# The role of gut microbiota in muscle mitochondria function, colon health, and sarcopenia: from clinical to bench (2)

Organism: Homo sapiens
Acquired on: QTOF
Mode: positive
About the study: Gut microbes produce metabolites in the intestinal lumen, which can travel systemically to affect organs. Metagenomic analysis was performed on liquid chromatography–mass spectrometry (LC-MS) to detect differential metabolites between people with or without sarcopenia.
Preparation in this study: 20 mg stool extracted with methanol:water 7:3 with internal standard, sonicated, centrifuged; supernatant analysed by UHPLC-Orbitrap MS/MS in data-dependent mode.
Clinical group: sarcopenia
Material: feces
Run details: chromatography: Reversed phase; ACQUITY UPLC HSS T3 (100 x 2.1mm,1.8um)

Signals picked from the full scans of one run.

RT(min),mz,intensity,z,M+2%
7.31,885.3,6.5e2,-,-
7.31,105.0,5.4e2,-,-
7.31,369.3,5.0e2,-,-
7.31,475.3,3.8e2,-,-
7.32,473.2,1.1e3,-,-
7.32,719.4,3.5e2,-,-
7.32,353.2,3.0e2,-,-
7.34,288.3,1.9e3,1,-
7.35,437.2,9.9e2,-,-
7.35,386.1,5.5e2,-,-
7.35,130.2,3.9e2,-,-
7.36,432.2,5.1e2,-,-
7.36,119.1,4.0e2,-,-
7.36,487.2,3.7e2,-,-
7.37,263.0,6.5e2,-,-
7.37,351.2,4.7e2,-,-
7.37,309.2,3.2e2,-,-
7.40,335.2,4.3e2,-,-
7.41,591.3,4.9e2,-,-
7.41,228.1,4.4e2,-,-
7.41,561.3,3.1e2,-,-
7.41,308.1,5.4e2,-,-
7.42,339.3,2.2e3,1,-
7.42,687.4,4.1e2,-,-
7.43,317.3,9.4e2,-,-
7.43,599.2,4.4e2,-,-
7.45,433.2,2.7e2,-,-
7.46,585.3,4.2e2,-,-
7.47,623.3,7.3e2,-,-
7.49,593.3,3.8e2,-,-
7.51,941.3,1.6e3,1,-
7.51,381.2,9.7e2,-,-
7.51,581.2,8.3e2,1,-
7.51,477.2,3.0e2,-,-
7.51,328.2,3.7e2,-,-
7.51,311.2,3.2e2,-,-
7.52,519.3,5.5e2,-,-
7.52,517.3,4.3e2,-,-
7.52,309.2,3.4e2,-,-
7.52,517.3,3.3e2,-,-
7.52,89.1,2.6e2,-,-
7.53,759.4,1.1e3,1,-
7.54,625.4,7.6e2,-,-
7.55,357.3,1.1e3,-,-
7.56,473.3,2.7e2,-,-
7.56,451.3,2.4e2,-,-
7.57,773.5,2.4e3,1,-
7.57,108.0,3.0e2,-,-
7.59,585.3,9.0e2,-,-
7.59,421.3,3.8e2,-,-
7.62,367.2,1.5e3,-,-
7.62,463.2,4.4e2,-,-
7.63,286.1,1.3e3,-,-
7.65,426.3,6.9e2,-,-
7.65,355.3,1.3e3,1,-
7.65,888.5,8.7e2,1,-
7.65,429.2,5.2e2,-,-
7.65,408.3,4.6e2,-,-
7.65,690.6,4.4e2,-,-
7.65,309.2,3.4e2,-,-
7.66,517.3,3.8e2,-,-
7.66,441.3,3.0e2,-,-
7.69,269.2,7.6e2,-,-
7.70,339.0,4.0e2,-,-
7.70,303.3,3.3e2,-,-
7.70,529.9,3.1e2,-,-
7.70,347.2,9.1e2,-,-
7.70,387.2,5.7e2,-,-
7.71,714.5,2.1e3,1,-
7.71,716.5,1.2e3,1,-
7.71,473.3,4.8e2,-,-
7.72,851.4,1.6e3,1,-
7.72,107.1,6.5e2,-,-
7.72,446.2,5.8e2,-,-
7.72,397.2,4.9e2,-,-
7.73,135.1,1.7e3,-,-
7.73,846.4,1.2e3,1,-
7.73,319.2,9.7e2,-,-
7.74,91.1,1.0e3,-,-
7.74,751.4,3.9e2,-,-
7.75,460.3,1.0e3,1,-
7.75,295.2,5.8e2,-,-
7.75,572.3,3.1e2,-,-
7.76,301.3,3.1e2,-,-
7.77,459.3,3.0e2,-,-
7.79,406.3,3.9e2,-,-
7.80,479.3,4.0e2,-,-
7.80,473.3,3.0e2,-,-
7.80,251.2,5.8e2,-,-
7.80,519.3,5.4e2,-,-
7.80,517.3,4.3e2,-,-
7.81,293.2,5.4e2,-,-
7.81,284.3,5.0e2,-,-
7.81,346.3,3.8e2,-,-
7.83,295.2,6.3e2,-,-
7.83,81.0,3.5e2,-,-
7.84,517.3,5.7e2,-,-
7.84,328.2,3.8e2,-,-
7.85,319.2,3.8e2,-,-
7.86,480.2,6.9e2,1,-
